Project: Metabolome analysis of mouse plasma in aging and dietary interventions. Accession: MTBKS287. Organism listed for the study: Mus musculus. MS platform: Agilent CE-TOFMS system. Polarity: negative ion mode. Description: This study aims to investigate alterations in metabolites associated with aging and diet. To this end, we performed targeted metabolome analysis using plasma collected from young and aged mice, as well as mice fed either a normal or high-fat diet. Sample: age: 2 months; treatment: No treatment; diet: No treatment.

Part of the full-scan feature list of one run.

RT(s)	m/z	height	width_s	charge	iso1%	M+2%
1317	91.035	1.5e3	10	-	-	-
1318	61.091	3.1e3	47	-	-	-
1318	92.215	4.3e3	12	-	-	-
1318	123.991	1.9e3	17	-	-	-
1318	121.453	1.8e3	5	-	-	-
1319	120.685	2.9e3	5	-	-	-
1319	118.985	1.7e3	7	-	-	-
1320	59.981	1.5e4	7	-	-	-
1320	58.742	4.2e3	10	-	-	-
1320	58.535	3.1e3	8	-	-	-
1320	92.477	2.2e3	7	-	-	-
1320	122.048	2.6e3	5	-	-	-
1321	58.973	4.3e3	13	-	-	-
1321	120.730	2.9e3	5	-	-	-
1321	137.045	1.6e3	4	-	-	-
1322	92.192	4.8e3	46	-	-	-
1322	60.113	8.6e3	7	-	-	-
1322	120.768	2.9e3	12	-	-	-
1322	60.796	2.9e3	5	-	-	-
1323	59.640	1.4e4	5	-	-	-
1323	120.461	4.0e3	7	-	-	-
1323	155.001	1.9e3	44	-	-	-
1323	61.542	1.7e3	4	-	-	-
1324	96.975	1.6e3	5	-	-	-
1324	118.808	1.5e3	6	-	-	-
1325	103.002	2.2e3	5	-	-	-
1325	118.706	1.6e3	9	-	-	-
1327	94.993	1.9e3	13	-	-	-
1327	119.531	1.6e4	9	-	-	-
1327	120.512	3.7e3	5	-	-	-
1327	62.029	2.1e3	5	-	-	-
1327	121.338	2.0e3	11	-	-	-
1327	118.960	1.7e3	7	-	-	-
1328	59.843	9.2e3	7	-	-	-
1328	121.376	2.0e3	5	-	-	-
1328	61.383	1.9e3	8	-	-	-
1328	118.928	1.7e3	7	-	-	-
1329	60.090	1.0e4	19	-	-	-
1329	120.333	4.9e3	4	-	-	-
1329	120.359	4.8e3	6	-	-	-
1329	121.254	2.2e3	3	-	-	-
1329	294.982	2.2e3	35	-	-	-
1330	58.817	4.2e3	5	-	-	-
1331	59.984	1.4e4	5	-	-	-
1331	61.451	1.8e3	3	-	-	-
1331	118.744	1.7e3	7	-	-	-
1332	92.271	3.3e3	5	-	-	-
1332	60.688	3.2e3	5	-	-	-
1332	154.996	1.6e3	8	-	-	-
1333	60.837	2.7e3	6	-	-	-
1333	61.196	2.4e3	5	-	-	-
1333	103.006	2.1e3	145	-	-	-
1334	119.970	6.3e3	5	-	-	-
1334	120.244	5.6e3	15	-	-	-
1334	58.938	4.3e3	6	-	-	-
1335	60.090	9.7e3	3	-	-	-
1335	60.167	6.6e3	11	-	-	-
1335	120.276	5.3e3	13	-	-	-
1335	58.969	4.2e3	5	-	-	-
1335	122.043	2.9e3	3	-	-	-
1335	94.990	1.7e3	10	-	-	-
1335	61.684	1.5e3	9	-	-	-
1336	94.994	1.7e3	13	-	-	-
1337	118.434	1.9e3	5	-	-	-
1337	118.694	1.6e3	11	-	-	-
1337	60.402	4.4e3	6	-	-	-
1337	118.560	1.8e3	7	-	-	-
1338	92.134	1.0e4	9	-	-	-
1338	118.111	1.8e3	5	-	-	-
1339	59.906	7.7e3	7	-	-	-
1339	92.164	5.2e3	9	-	-	-
1339	92.404	2.6e3	7	-	-	-
1339	121.485	1.8e3	11	-	-	-
1340	96.975	1.6e3	11	-	-	-
1341	59.762	1.0e4	5	-	-	-
1341	118.149	2.1e3	11	-	-	-
1341	61.693	1.5e3	9	-	-	-
1341	61.802	1.5e3	4	-	-	-
1342	58.688	4.0e3	15	-	-	-
1342	60.588	3.5e3	6	-	-	-
1342	61.191	2.3e3	5	-	-	-
1343	89.994	5.2e3	9	-	-	-
1344	120.174	7.4e3	9	-	-	-
1347	121.357	2.0e3	13	-	-	-
1347	180.089	1.5e3	672	-	-	-
1348	60.167	6.7e3	8	-	-	-
1348	61.369	1.9e3	4	-	-	-
1349	124.041	1.6e3	5	-	-	-
1349	59.942	7.5e3	5	-	-	-
1349	120.244	5.3e3	4	-	-	-
1349	77.023	1.8e3	11	-	-	-
1351	119.689	1.2e4	3	-	-	-
1351	59.825	9.2e3	4	-	-	-
1351	118.782	1.8e3	6	-	-	-
1351	118.985	1.5e3	7	-	-	-
1351	92.264	3.7e3	8	-	-	-
1351	61.164	2.4e3	8	-	-	-
1351	62.025	2.3e3	7	-	-	-
1351	682.013	1.5e3	10	-	-	-
1352	106.020	1.7e3	29	-	-	-
1354	60.312	5.1e3	7	-	-	-
1354	58.968	4.2e3	5	-	-	-
1354	61.519	1.7e3	5	-	-	-
1355	58.884	4.0e3	6	-	-	-
1355	92.293	3.3e3	8	-	-	-
1355	121.543	1.7e3	10	-	-	-
1355	96.971	1.7e3	7	-	-	-
1355	121.139	2.9e3	12	-	-	-
1355	120.755	2.9e3	5	-	-	-
1355	61.319	1.9e3	4	-	-	-
1355	61.638	1.6e3	5	-	-	-
1356	60.185	6.7e3	22	-	-	-
1357	120.175	7.2e3	8	-	-	-
1357	92.315	3.2e3	8	-	-	-
1358	61.091	3.1e3	15	-	-	-
1358	61.401	1.8e3	13	-	-	-
1359	60.213	6.3e3	3	-	-	-
1359	60.122	8.4e3	5	-	-	-
1359	60.167	6.9e3	17	-	-	-
1359	121.242	2.2e3	9	-	-	-
1359	118.314	2.0e3	4	-	-	-
1360	60.150	6.9e3	6	-	-	-
1360	124.037	1.6e3	5	-	-	-
1360	394.979	1.5e3	105	-	-	-
1361	59.981	1.5e4	7	-	-	-
1361	59.632	1.5e4	7	-	-	-
1361	92.134	1.1e4	14	-	-	-
1361	92.337	3.0e3	8	-	-	-
1361	118.049	1.9e3	5	-	-	-
1361	118.681	1.7e3	5	-	-	-
1361	61.114	2.8e3	4	-	-	-
1361	121.190	2.3e3	11	-	-	-
1361	94.992	1.9e3	41	-	-	-
1361	61.337	1.9e3	7	-	-	-
1362	120.245	5.8e3	5	-	-	-
1362	92.164	5.3e3	14	-	-	-
1362	92.561	1.8e3	7	-	-	-
1362	92.606	1.5e3	7	-	-	-
1363	60.090	1.0e4	9	-	-	-
1363	682.022	1.6e3	112	-	-	-
1363	119.850	7.8e3	6	-	-	-
1363	119.990	6.4e3	7	-	-	-
1364	59.984	1.5e4	6	-	-	-
1364	61.255	2.2e3	8	-	-	-
1364	155.001	1.9e3	17	-	-	-
1364	96.975	1.8e3	27	-	-	-
1365	58.889	3.9e3	6	-	-	-
1365	60.628	3.6e3	6	-	-	-
1365	60.728	3.1e3	9	-	-	-
1366	60.131	8.5e3	8	-	-	-
1366	120.302	5.2e3	7	-	-	-
1366	61.373	1.9e3	6	-	-	-
1366	118.808	1.6e3	7	-	-	-
1367	123.991	2.0e3	47	-	-	-
1367	58.857	4.2e3	5	-	-	-
1368	60.801	2.8e3	7	-	-	-
1369	121.299	2.0e3	5	-	-	-
1369	60.484	4.0e3	3	-	-	-
1369	77.023	2.2e3	5	-	-	-
1369	61.337	1.9e3	9	-	-	-
1371	58.942	4.5e3	5	-	-	-
1371	61.091	3.1e3	13	-	-	-
1371	62.027	2.4e3	11	-	-	-
1371	59.951	7.3e3	7	-	-	-
1373	60.393	4.7e3	6	-	-	-
1373	58.969	4.3e3	5	-	-	-
1373	120.896	2.6e3	5	-	-	-
1373	61.319	2.0e3	4	-	-	-
1374	120.270	5.3e3	7	-	-	-
1375	120.794	2.9e3	8	-	-	-
1375	118.087	1.9e3	5	-	-	-
1375	60.114	8.5e3	8	-	-	-
1376	120.563	3.4e3	7	-	-	-
1377	59.609	1.6e4	5	-	-	-
1377	58.938	4.4e3	6	-	-	-
1377	294.982	2.2e3	20	-	-	-
1377	155.001	1.7e3	7	-	-	-
1378	120.175	7.3e3	9	-	-	-
1378	121.453	1.8e3	7	-	-	-
1379	60.687	3.1e3	6	-	-	-
1379	61.355	2.0e3	4	-	-	-
1379	118.928	1.8e3	7	-	-	-
1380	119.881	7.4e3	6	-	-	-
1380	61.191	2.4e3	9	-	-	-
1381	61.510	1.7e3	11	-	-	-
1381	60.122	8.6e3	8	-	-	-
1381	58.862	4.0e3	7	-	-	-
1382	59.627	1.5e4	9	-	-	-
1382	60.610	3.4e3	5	-	-	-
1382	118.061	1.8e3	5	-	-	-
1383	59.951	7.2e3	6	-	-	-
1383	118.833	1.6e3	5	-	-	-
1383	118.655	1.8e3	4	-	-	-
1383	61.528	1.8e3	8	-	-	-
1384	59.984	1.5e4	10	-	-	-
1384	60.149	6.9e3	9	-	-	-
1384	120.218	6.1e3	5	-	-	-
1385	92.143	1.1e4	6	-	-	-
1385	60.900	2.6e3	9	-	-	-
1386	58.759	4.3e3	4	-	-	-
1386	120.589	3.6e3	5	-	-	-
1386	61.091	3.1e3	7	-	-	-
1387	59.980	1.5e4	12	-	-	-
1387	120.538	3.8e3	5	-	-	-
1387	96.971	1.7e3	6	-	-	-
1387	120.175	7.6e3	5	-	-	-
1387	60.185	6.7e3	11	-	-	-
1388	122.043	3.0e3	9	-	-	-
1388	61.109	2.5e3	6	-	-	-
1389	121.305	2.1e3	3	-	-	-
1389	123.995	1.8e3	10	-	-	-
1390	120.615	3.4e3	5	-	-	-
1390	60.964	2.5e3	8	-	-	-
1390	61.196	2.4e3	7	-	-	-
1390	106.019	1.9e3	9	-	-	-
1390	91.036	1.8e3	18	-	-	-
1391	59.721	1.2e4	4	-	-	-
1391	59.825	9.6e3	7	-	-	-
1391	118.453	2.0e3	5	-	-	-
1391	121.280	2.0e3	4	-	-	-
1392	120.986	2.3e3	6	-	-	-
1392	118.364	2.0e3	8	-	-	-
1392	118.478	2.0e3	7	-	-	-
1392	118.225	1.9e3	5	-	-	-
1393	61.428	1.8e3	5	-	-	-
1393	61.478	1.7e3	6	-	-	-
1395	106.022	1.8e3	43	-	-	-
1397	92.360	2.9e3	8	-	-	-
1397	92.505	1.9e3	4	-	-	-
1398	119.932	6.7e3	3	-	-	-
1399	120.175	7.5e3	9	-	-	-
1400	61.410	1.9e3	9	-	-	-
1401	60.090	1.0e4	14	-	-	-
1401	89.994	4.4e3	5	-	-	-
1401	61.109	3.0e3	7	-	-	-
1401	96.975	1.9e3	17	-	-	-
1402	121.319	2.0e3	7	-	-	-
1403	59.631	1.5e4	4	-	-	-
1403	61.464	1.9e3	8	-	-	-
1403	137.045	1.9e3	80	-	-	-
1403	92.561	1.7e3	9	-	-	-
1404	60.855	2.7e3	8	-	-	-
1404	118.929	1.8e3	5	-	-	-
1405	60.420	4.5e3	7	-	-	-
1405	118.516	1.8e3	6	-	-	-
1405	118.111	1.9e3	5	-	-	-
1406	60.466	4.3e3	4	-	-	-
1406	118.434	2.0e3	5	-	-	-
1407	119.722	1.1e4	9	-	-	-
1407	61.537	1.8e3	6	-	-	-
1407	106.019	1.6e3	3	-	-	-
1407	119.569	1.5e4	6	-	-	-
1407	118.288	2.1e3	7	-	-	-
1407	94.992	1.8e3	44	-	-	-
1408	118.199	1.9e3	3	-	-	-
1408	121.408	1.8e3	4	-	-	-
1409	96.971	1.8e3	20	-	-	-
1409	61.638	1.7e3	8	-	-	-
1409	92.347	3.0e3	5	-	-	-
1410	92.427	2.5e3	5	-	-	-
1410	61.738	1.5e3	4	-	-	-
1411	118.928	1.6e3	6	-	-	-
1411	92.215	4.3e3	15	-	-	-
1411	61.255	2.0e3	5	-	-	-
1412	121.178	2.5e3	6	-	-	-
1413	121.145	2.6e3	6	-	-	-
1413	117.973	1.5e3	8	-	-	-
1413	120.340	5.1e3	4	-	-	-
1413	155.001	1.9e3	9	-	-	-
1413	106.022	1.8e3	6	-	-	-
1415	60.819	2.7e3	6	-	-	-
1415	61.191	2.3e3	6	-	-	-
1416	60.892	2.7e3	7	-	-	-
1416	61.533	1.7e3	5	-	-	-
1416	124.036	1.5e3	8	-	-	-
1417	119.531	1.6e4	5	-	-	-
1417	92.215	4.2e3	17	-	-	-
1417	60.946	2.6e3	5	-	-	-
1417	118.522	1.8e3	5	-	-	-
1417	60.502	4.0e3	11	-	-	-
1417	65.999	1.7e3	9	-	-	-
1418	121.594	1.7e3	9	-	-	-
1419	119.976	6.3e3	6	-	-	-
1419	121.164	2.4e3	7	-	-	-
1420	58.915	4.1e3	3	-	-	-
1420	92.572	1.6e3	4	-	-	-
1421	106.019	1.8e3	13	-	-	-
1422	59.915	7.9e3	5	-	-	-
1422	60.185	6.7e3	17	-	-	-
1422	91.036	1.6e3	6	-	-	-
1423	61.556	1.8e3	9	-	-	-
1425	61.602	1.7e3	5	-	-	-
1425	118.623	1.7e3	5	-	-	-
1425	120.244	5.8e3	11	-	-	-
1425	294.983	2.4e3	104	-	-	-
1425	118.807	1.6e3	5	-	-	-
1426	121.254	2.2e3	5	-	-	-
1427	124.041	1.6e3	5	-	-	-
1428	59.632	1.5e4	6	-	-	-
1429	91.034	1.6e3	3	-	-	-
1429	58.943	4.6e3	4	-	-	-
1429	58.920	3.9e3	6	-	-	-
1429	58.546	3.3e3	5	-	-	-
1429	61.251	2.2e3	5	-	-	-
1429	118.389	1.8e3	5	-	-	-
1429	118.668	1.8e3	5	-	-	-
1430	60.810	2.8e3	5	-	-	-
1431	294.977	2.3e3	9	-	-	-
1431	61.711	1.5e3	5	-	-	-
1431	118.428	1.8e3	6	-	-	-
1431	118.884	1.6e3	7	-	-	-
1431	121.754	1.5e3	6	-	-	-
1432	122.034	2.6e3	5	-	-	-
1433	96.975	1.6e3	24	-	-	-
1433	61.647	1.6e3	13	-	-	-
1434	118.643	1.8e3	5	-	-	-
1435	59.897	8.1e3	6	-	-	-
1435	60.149	7.1e3	3	-	-	-
1435	60.230	6.0e3	6	-	-	-
1435	94.991	1.9e3	7	-	-	-
1435	118.579	1.8e3	5	-	-	-
1437	60.090	9.9e3	9	-	-	-
1437	122.043	2.9e3	8	-	-	-
1437	118.364	1.9e3	9	-	-	-
1437	118.604	1.9e3	5	-	-	-
1438	120.353	4.8e3	5	-	-	-
1438	120.640	3.2e3	5	-	-	-
1439	58.831	4.1e3	13	-	-	-
1439	118.206	2.0e3	6	-	-	-
1439	118.567	1.9e3	9	-	-	-
1439	59.888	8.0e3	7	-	-	-
1439	96.971	1.6e3	7	-	-	-
1440	60.946	2.5e3	9	-	-	-
1441	60.185	6.5e3	13	-	-	-
1441	60.737	3.0e3	5	-	-	-
1442	118.409	1.9e3	5	-	-	-
1443	92.382	2.6e3	8	-	-	-
1443	106.021	1.7e3	52	-	-	-
1443	59.984	1.6e4	17	-	-	-
1444	92.242	3.8e3	5	-	-	-
1445	60.674	3.2e3	5	-	-	-
1445	61.246	2.2e3	5	-	-	-
1445	60.960	2.7e3	3	-	-	-
1446	120.175	7.2e3	9	-	-	-
1446	60.416	4.4e3	5	-	-	-
1446	120.922	2.4e3	5	-	-	-
1446	118.960	1.7e3	8	-	-	-
1447	58.693	4.0e3	4	-	-	-
1447	58.893	4.0e3	9	-	-	-
1447	120.576	3.5e3	7	-	-	-
1447	155.001	2.0e3	8	-	-	-
1447	94.993	1.6e3	14	-	-	-
1448	59.768	1.1e4	7	-	-	-
1448	118.795	1.6e3	7	-	-	-
1450	60.321	5.2e3	11	-	-	-
1450	92.215	4.2e3	17	-	-	-
1451	92.148	1.1e4	4	-	-	-
1451	92.539	1.6e3	7	-	-	-
1452	92.315	3.0e3	7	-	-	-
1452	121.177	2.4e3	4	-	-	-
1452	118.434	1.9e3	8	-	-	-
1452	96.971	1.6e3	4	-	-	-
1452	91.035	1.5e3	3	-	-	-
1453	60.185	6.7e3	12	-	-	-
1453	58.911	4.0e3	9	-	-	-
1453	58.590	3.2e3	7	-	-	-
1453	61.656	1.6e3	5	-	-	-
1455	294.977	2.4e3	11	-	-	-
1455	120.960	2.3e3	5	-	-	-
1455	60.665	3.2e3	4	-	-	-
1455	121.588	1.7e3	4	-	-	-
1456	61.401	1.9e3	4	-	-	-
1456	96.975	1.7e3	13	-	-	-
1457	60.167	6.9e3	11	-	-	-
1457	120.245	5.7e3	7	-	-	-
1457	60.348	5.0e3	7	-	-	-
1457	58.547	2.8e3	4	-	-	-
1457	120.889	2.5e3	6	-	-	-
1459	119.938	7.0e3	4	-	-	-
1459	60.710	3.2e3	8	-	-	-
1461	58.768	4.5e3	7	-	-	-
1461	62.029	2.3e3	9	-	-	-
1461	118.187	1.9e3	5	-	-	-
1462	60.149	7.1e3	11	-	-	-
1462	58.591	3.3e3	4	-	-	-
1462	121.254	2.2e3	4	-	-	-
1462	61.446	2.1e3	10	-	-	-
1462	118.149	2.0e3	5	-	-	-
1463	119.849	8.0e3	6	-	-	-
1463	118.099	1.9e3	9	-	-	-
1463	94.989	1.6e3	5	-	-	-
1463	61.771	1.5e3	5	-	-	-
1463	92.148	1.0e4	7	-	-	-
1465	118.276	1.9e3	4	-	-	-
1466	119.932	7.1e3	7	-	-	-
1466	60.692	3.2e3	11	-	-	-
1466	61.214	2.2e3	7	-	-	-
1466	118.960	1.9e3	7	-	-	-
1466	91.036	1.6e3	7	-	-	-
1467	59.820	9.4e3	5	-	-	-
